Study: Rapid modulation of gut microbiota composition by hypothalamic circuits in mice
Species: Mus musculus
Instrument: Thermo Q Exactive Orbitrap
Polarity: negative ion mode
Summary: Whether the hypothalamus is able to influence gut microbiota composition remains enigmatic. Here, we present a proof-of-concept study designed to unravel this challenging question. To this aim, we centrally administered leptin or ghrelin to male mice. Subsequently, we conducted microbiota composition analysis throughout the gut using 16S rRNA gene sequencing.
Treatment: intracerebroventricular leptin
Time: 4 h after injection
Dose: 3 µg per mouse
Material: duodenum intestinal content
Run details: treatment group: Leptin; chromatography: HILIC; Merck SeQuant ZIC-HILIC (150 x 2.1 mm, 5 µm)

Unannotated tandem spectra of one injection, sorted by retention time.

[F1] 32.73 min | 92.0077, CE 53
65.650 (956), 68.466 (999), 79.177 (894)

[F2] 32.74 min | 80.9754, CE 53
66.573 (831), 72.759 (999)

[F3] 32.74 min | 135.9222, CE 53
61.988 (999), 80.966 (54), 91.992 (71)

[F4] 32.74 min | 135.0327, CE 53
65.015 (493), 66.010 (170), 92.026 (999), 99.927 (380), 105.934 (166), 109.997 (172), 135.033 (740)

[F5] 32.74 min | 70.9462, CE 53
55.806 (849), 56.978 (999), 57.887 (939), 59.456 (775)

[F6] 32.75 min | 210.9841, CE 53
50.035 (317), 51.943 (317), 68.996 (481), 69.892 (352), 91.990 (999), 147.907 (385), 197.053 (355)

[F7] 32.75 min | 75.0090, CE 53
54.555 (281), 55.689 (354), 57.381 (267), 60.796 (296), 69.384 (293), 75.009 (999)

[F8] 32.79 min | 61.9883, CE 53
61.988 (999)

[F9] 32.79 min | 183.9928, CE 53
68.996 (999), 69.999 (479), 91.992 (62), 112.987 (80), 113.990 (188)

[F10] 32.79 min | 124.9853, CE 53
61.988 (999), 65.003 (32), 96.961 (126), 107.991 (33)

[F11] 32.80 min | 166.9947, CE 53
50.414 (194), 58.450 (157), 68.996 (999), 91.992 (417), 118.589 (199), 127.171 (208), 156.234 (206)

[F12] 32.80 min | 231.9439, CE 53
61.988 (999), 74.019 (59), 85.058 (67), 91.991 (88), 99.927 (181), 103.966 (61), 129.126 (64), 132.136 (67), 134.053 (60), 145.933 (74), 178.171 (68), 187.015 (67)
